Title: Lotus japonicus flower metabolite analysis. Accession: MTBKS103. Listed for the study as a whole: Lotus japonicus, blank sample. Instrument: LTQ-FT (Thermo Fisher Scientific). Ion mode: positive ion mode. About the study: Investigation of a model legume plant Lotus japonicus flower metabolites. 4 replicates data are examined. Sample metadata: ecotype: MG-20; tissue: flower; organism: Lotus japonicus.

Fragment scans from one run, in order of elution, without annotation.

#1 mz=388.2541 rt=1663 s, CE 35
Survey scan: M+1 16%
371.1823 999
372.2502 130

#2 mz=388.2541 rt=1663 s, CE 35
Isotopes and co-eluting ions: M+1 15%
371.2041 999
372.2650 113

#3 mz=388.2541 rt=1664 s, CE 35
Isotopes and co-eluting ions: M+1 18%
227.2052 36
371.1786 999
372.2596 140

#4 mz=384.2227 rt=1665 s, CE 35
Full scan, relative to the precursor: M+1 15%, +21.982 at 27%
187.1356 530
205.0665 999
348.8702 92
366.6746 443

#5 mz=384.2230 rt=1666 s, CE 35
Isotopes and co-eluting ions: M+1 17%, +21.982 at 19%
187.0950 529
205.1170 999
349.0432 55
365.8712 78
366.7772 419

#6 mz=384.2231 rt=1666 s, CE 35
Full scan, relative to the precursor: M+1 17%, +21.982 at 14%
187.0896 527
205.0845 999
348.9687 62
365.6944 68
366.7664 450

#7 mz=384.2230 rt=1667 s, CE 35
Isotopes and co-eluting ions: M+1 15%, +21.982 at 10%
169.1528 31
187.1283 544
205.0578 999
348.7952 79
365.6779 56
366.6680 486

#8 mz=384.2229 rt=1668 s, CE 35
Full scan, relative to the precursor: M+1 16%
187.1171 553
205.0799 999
348.9143 68
365.8997 88
366.7213 425

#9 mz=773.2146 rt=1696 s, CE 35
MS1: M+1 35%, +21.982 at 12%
303.1218 783
449.0663 999
610.9160 274

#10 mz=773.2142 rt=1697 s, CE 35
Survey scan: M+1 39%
303.0626 734
449.0147 999
610.8392 264

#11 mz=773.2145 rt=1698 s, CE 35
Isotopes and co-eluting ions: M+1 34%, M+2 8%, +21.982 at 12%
303.1215 767
449.0508 999
610.9454 259

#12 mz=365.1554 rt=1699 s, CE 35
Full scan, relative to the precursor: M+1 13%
127.0204 47
230.9314 291
248.2793 162
248.9087 575
249.9214 44
303.1097 39
320.6887 633
348.0863 999
349.0770 92

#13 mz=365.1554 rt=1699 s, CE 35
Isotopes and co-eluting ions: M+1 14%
126.9728 56
230.2707 44
230.9063 301
248.8155 822
249.9332 46
303.0781 45
319.6952 88
321.8179 36
348.1196 999
349.1021 91

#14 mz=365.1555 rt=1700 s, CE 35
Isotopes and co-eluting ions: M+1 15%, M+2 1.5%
127.0790 43
230.8843 338
248.9328 584
249.8768 45
302.9587 51
321.7678 33
348.0922 999
349.1275 128

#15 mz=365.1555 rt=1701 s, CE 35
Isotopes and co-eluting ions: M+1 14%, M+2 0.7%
127.0725 52
230.8616 271
248.2298 138
248.9404 573
249.9618 49
303.0226 39
319.8658 71
321.7842 39
348.0756 999
349.0882 104

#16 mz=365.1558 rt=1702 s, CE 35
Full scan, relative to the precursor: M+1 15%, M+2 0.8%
127.0041 50
230.8725 281
248.8245 729
249.9261 47
303.0817 43
319.9153 114
320.6686 462
321.7610 37
348.0864 999
349.1926 107

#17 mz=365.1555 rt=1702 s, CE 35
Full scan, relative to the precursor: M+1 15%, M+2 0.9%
127.0629 53
230.8782 322
248.2787 161
248.9669 635
250.0282 43
303.1152 53
319.2723 36
348.1378 999
349.2651 73

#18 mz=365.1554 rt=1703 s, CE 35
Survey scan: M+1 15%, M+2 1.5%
127.1022 48
230.9041 330
248.1495 153
248.9120 679
250.0052 39
303.0209 40
348.0924 999
349.2121 121

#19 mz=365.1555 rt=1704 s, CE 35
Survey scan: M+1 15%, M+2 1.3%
127.0027 52
230.9176 334
248.2945 184
248.9079 574
303.1182 35
319.6866 47
348.0703 999
349.1679 93

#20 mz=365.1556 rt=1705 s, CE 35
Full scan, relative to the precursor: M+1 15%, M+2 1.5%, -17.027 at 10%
127.0190 58
230.8665 287
232.0260 45
248.0031 86
248.8460 721
249.9282 64
303.0698 48
319.2109 33
321.6690 41
348.0285 999
349.2007 126

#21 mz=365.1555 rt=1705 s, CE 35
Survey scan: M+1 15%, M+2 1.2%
127.0565 56
230.2350 42
230.9351 374
232.0038 44
248.2757 219
248.9497 724
250.0413 41
303.0516 41
319.9747 195
320.6558 567
321.7777 39
348.2526 999
349.2134 128

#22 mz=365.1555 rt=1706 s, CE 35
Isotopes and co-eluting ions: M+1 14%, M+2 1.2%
127.0327 54
230.8837 306
231.9254 36
248.8272 733
250.0041 50
303.0471 49
319.7590 84
321.7811 35
348.0347 999
349.1235 86

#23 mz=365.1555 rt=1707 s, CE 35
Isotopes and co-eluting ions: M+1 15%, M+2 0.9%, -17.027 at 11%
127.0978 59
230.9250 332
232.0013 34
248.1185 107
248.8502 660
319.9395 119
320.6633 554
321.7303 43
348.0854 999
349.2666 92

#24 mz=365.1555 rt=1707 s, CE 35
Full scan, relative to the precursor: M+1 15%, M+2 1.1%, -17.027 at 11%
127.1109 33
230.8523 326
248.2584 175
248.9057 604
249.8203 51
303.1225 50
320.0348 157
320.6793 421
321.8332 37
348.0438 999
349.1604 113

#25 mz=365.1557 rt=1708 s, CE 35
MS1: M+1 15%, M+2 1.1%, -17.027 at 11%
127.0545 43
230.8443 293
231.8374 34
248.8013 721
249.8608 66
303.2142 35
319.6774 87
321.7227 60
348.0996 999
349.1822 104

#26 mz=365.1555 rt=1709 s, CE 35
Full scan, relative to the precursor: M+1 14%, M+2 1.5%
127.0676 50
230.8903 330
248.8526 773
249.9759 47
303.1274 33
320.0739 220
320.7096 456
348.0969 999
349.1201 110

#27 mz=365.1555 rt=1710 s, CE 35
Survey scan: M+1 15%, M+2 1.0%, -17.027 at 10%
127.0459 63
230.8937 341
231.9519 36
247.8806 50
248.8414 686
249.8745 65
303.0510 44
319.9387 75
348.0444 999
349.2267 167

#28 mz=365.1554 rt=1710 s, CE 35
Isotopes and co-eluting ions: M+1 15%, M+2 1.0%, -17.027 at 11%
127.0252 44
230.9075 320
248.9986 542
249.9890 38
303.1034 40
319.7522 53
348.0823 999
349.2558 92

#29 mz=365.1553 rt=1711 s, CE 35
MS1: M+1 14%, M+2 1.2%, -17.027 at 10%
127.0673 48
230.2646 43
230.9304 295
248.2252 75
248.8533 657
249.9044 59
302.9781 45
319.9427 175
320.7166 501
348.0220 999
349.1415 122

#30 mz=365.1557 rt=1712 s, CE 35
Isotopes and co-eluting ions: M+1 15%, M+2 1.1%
127.0224 48
230.8855 336
248.8177 761
249.9124 54
303.0613 38
319.7813 63
348.0598 999
349.2034 86

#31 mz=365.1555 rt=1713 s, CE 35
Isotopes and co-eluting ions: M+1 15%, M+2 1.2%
126.9463 50
230.9068 317
248.1494 149
248.8702 589
249.8885 40
302.9886 54
319.2127 32
321.6849 32
348.0313 999
349.2131 87

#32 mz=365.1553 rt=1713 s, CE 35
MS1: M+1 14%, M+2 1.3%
127.0525 41
230.8468 288
248.8765 716
249.9009 51
303.0266 39
320.1198 115
320.7559 463
348.0850 999
349.2035 71

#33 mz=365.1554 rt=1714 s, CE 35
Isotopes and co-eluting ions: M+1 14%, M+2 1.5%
127.1336 49
230.8711 352
248.2826 148
248.9439 633
249.9032 45
303.1228 42
348.0995 999
349.1891 117

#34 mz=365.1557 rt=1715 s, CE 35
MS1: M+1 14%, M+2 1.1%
127.0671 33
230.8924 320
248.2076 132
248.8912 595
249.9952 44
303.0491 48
320.1180 230
320.7356 372
348.0416 999
349.1506 98

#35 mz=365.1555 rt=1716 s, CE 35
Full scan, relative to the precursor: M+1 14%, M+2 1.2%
127.0707 77
230.9023 380
248.0528 100
248.8412 779
249.9423 48
303.1160 49
319.9410 148
320.7085 517
321.7265 51
348.1066 999
349.1239 99

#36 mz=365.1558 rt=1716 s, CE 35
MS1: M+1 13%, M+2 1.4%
127.0775 36
230.9287 282
248.8275 753
249.9936 38
303.1161 55
319.8271 91
320.6565 516
321.6656 34
348.0746 999
349.2155 84

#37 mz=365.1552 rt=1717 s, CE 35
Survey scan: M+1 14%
127.0584 39
230.9075 334
248.2666 185
248.9370 553
249.9852 36
303.1379 44
319.3457 40
321.7638 41
348.0414 999
349.1321 91

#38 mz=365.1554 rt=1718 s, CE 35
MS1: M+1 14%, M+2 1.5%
127.0055 53
230.8674 351
248.9888 575
250.0816 51
303.0319 63
319.7269 123
348.0775 999
349.1505 125

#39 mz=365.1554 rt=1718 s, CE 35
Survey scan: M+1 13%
127.0204 44
230.9086 319
231.9316 37
248.2269 97
248.8788 689
250.0139 36
303.0059 47
319.8721 77
348.0795 999
349.2672 74

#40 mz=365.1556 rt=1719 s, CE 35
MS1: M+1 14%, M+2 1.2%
127.1109 54
230.8708 347
248.8427 802
249.9282 46
303.1419 61
319.3618 43
348.0891 999
349.2574 117

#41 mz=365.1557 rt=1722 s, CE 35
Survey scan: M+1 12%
127.0784 53
230.8907 364
232.0258 34
248.8350 823
249.9712 43
303.0904 53
319.9640 166
320.7057 564
321.7202 38
347.4185 130
348.1177 999
349.1722 95

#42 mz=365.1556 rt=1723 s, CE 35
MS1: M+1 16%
127.1050 40
230.9023 298
248.7789 739
249.9950 47
303.1942 35
321.7029 31
348.1245 999
349.1903 105

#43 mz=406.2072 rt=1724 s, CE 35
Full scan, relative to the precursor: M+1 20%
191.1157 33
209.1384 406
227.0489 999

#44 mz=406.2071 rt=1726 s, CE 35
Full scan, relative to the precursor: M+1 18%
191.1516 35
209.1242 482
227.0310 999
388.1074 61
388.7800 157

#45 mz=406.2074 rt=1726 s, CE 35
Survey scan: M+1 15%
209.2232 466
227.0509 999
387.8136 49
388.7271 176

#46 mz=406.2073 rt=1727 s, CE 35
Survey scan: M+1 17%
191.1364 30
209.1100 500
227.0723 999

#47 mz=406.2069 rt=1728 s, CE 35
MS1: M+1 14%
209.1042 480
227.0762 999
387.9704 55
388.7225 177

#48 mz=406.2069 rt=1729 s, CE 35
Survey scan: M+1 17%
191.1951 33
209.0995 517
227.0543 999

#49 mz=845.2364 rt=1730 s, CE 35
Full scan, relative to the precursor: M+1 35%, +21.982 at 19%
303.0522 967
448.9841 999

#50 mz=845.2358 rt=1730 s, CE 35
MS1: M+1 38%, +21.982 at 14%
303.0595 972
448.9890 999

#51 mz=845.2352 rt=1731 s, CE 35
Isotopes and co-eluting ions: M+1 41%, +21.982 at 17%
303.0875 977
449.0125 999

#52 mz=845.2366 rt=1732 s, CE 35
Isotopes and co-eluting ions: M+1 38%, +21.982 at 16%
303.1935 928
449.0161 999

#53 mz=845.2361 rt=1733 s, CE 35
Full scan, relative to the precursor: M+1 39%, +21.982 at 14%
303.0504 973
449.0248 999

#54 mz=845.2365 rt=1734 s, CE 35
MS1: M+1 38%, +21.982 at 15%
303.1180 951
449.0181 999

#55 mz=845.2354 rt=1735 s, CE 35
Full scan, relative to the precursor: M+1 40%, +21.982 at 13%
303.0595 973
448.9906 999

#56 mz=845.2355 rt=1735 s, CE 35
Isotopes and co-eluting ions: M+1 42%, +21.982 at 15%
303.0762 943
449.0060 999

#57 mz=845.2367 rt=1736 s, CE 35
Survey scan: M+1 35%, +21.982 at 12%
287.0615 32
303.0624 983
448.9960 999

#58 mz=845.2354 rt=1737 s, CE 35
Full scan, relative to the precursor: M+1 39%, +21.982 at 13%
303.1665 974
432.9860 32
449.0041 999

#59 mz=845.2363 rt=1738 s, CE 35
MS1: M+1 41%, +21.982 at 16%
287.1317 39
303.0935 999
433.1123 42
448.9621 940
610.9578 30

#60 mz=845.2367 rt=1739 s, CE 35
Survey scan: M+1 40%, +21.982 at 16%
287.0607 37
303.0964 991
433.0574 41
449.0145 999

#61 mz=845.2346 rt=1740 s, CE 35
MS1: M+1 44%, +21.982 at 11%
287.0630 46
303.0892 999
433.0298 53
449.0243 909

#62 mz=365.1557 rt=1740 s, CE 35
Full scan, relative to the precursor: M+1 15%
127.0236 37
230.8716 262
248.7757 682
249.9347 39
303.0200 31
319.9237 81
348.0811 999
349.1908 88

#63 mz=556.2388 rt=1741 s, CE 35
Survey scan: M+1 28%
161.0914 42
311.1605 194
323.1190 278
341.0517 650
358.8820 182
503.1144 64
520.0813 134
520.8826 999

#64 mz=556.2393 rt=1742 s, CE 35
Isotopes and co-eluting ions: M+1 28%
311.1610 147
323.1409 241
341.0186 581
358.8546 143
503.1083 69
519.3107 31
520.7891 999

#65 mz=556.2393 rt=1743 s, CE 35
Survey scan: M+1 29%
217.1981 30
311.1659 187
323.1860 295
341.0284 724
358.8364 170
503.1447 60
520.2845 137
520.9271 999

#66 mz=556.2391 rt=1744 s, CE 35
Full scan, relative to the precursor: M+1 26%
161.1408 60
311.0883 155
323.2266 234
341.0435 666
359.0046 164
503.1069 50
520.2451 127
520.9011 999

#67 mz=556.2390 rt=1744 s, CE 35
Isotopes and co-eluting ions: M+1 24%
161.1342 37
311.1521 170
323.2097 258
341.1896 471
358.8407 164
503.0775 56
519.6667 40
520.8837 999

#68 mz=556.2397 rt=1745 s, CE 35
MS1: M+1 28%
161.0346 41
311.1364 206
323.2133 275
341.0488 668
358.9495 162
503.1206 52
520.2242 240
520.9650 999

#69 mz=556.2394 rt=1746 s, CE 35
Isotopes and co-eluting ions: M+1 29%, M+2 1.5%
161.1628 39
311.2056 172
323.1752 237
341.0649 552
358.9312 161
503.2233 49
519.3582 31
520.8373 999

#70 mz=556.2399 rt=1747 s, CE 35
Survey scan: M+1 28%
161.0577 42
311.1782 193
323.1622 293
340.9911 742
359.1124 161
503.2122 54
520.1118 173
520.8706 999

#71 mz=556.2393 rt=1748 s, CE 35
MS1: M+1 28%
161.0164 46
311.1096 179
323.1483 265
340.9729 782
358.8552 210
503.1255 53
520.2853 311
520.9332 999

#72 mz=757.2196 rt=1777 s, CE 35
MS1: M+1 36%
287.1139 782
432.9930 999
594.9335 286

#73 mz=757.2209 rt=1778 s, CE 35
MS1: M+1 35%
287.0758 850
432.9897 999
594.9828 336

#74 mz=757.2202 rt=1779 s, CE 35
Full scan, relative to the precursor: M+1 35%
287.0837 829
432.9905 999
594.8622 338

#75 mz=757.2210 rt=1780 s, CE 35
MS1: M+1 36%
287.1294 834
433.0180 999
594.9444 311

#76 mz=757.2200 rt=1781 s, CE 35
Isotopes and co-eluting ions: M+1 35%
287.1002 833
432.9820 999
594.9062 310

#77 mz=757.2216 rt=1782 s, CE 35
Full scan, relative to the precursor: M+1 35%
287.0831 793
432.9993 999
594.9117 280

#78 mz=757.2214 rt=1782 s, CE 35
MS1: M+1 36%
287.0627 763
433.0225 999
594.9161 306

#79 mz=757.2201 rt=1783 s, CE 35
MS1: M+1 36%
287.0981 829
433.1065 999
594.3932 35
595.0701 271

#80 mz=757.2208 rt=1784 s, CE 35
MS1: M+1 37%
287.0696 802
432.9960 999
594.8845 309

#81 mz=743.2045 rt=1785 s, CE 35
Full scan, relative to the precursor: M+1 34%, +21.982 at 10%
303.0924 637
448.9923 999
610.9006 437

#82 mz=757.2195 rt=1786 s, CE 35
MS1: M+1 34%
287.0912 858
432.9503 999
594.9938 322

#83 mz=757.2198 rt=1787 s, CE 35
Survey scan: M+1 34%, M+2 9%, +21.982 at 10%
287.0930 879
433.0234 999
594.9216 308

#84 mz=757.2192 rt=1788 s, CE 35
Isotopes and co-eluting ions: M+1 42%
287.1001 822
433.0406 999
594.8953 279

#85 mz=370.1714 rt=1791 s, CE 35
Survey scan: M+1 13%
159.1517 43
177.0358 271
325.1586 72
335.0684 999
352.1746 236
352.8564 761

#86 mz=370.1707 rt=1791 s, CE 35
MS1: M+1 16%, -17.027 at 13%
159.0954 42
177.0812 277
325.1726 56
335.1093 947
352.6903 999

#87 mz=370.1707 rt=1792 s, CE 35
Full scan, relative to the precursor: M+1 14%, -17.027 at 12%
177.0698 258
325.2825 41
335.0679 983
352.6696 999

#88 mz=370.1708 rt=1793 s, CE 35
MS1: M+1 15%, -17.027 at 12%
159.1982 38
177.0835 264
325.2493 37
335.0484 927
352.7077 999

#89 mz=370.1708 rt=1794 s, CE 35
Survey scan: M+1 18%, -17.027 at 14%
177.0226 285
325.2583 36
335.0771 999
352.0609 157
352.8151 920

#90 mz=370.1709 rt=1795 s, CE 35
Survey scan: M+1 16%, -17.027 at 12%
159.0841 38
177.0999 238
335.1094 999
351.9884 77
352.7394 870

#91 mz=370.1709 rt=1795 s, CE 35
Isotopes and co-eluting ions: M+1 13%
159.1422 39
177.0920 241
335.0886 999
352.2359 223
352.8381 781
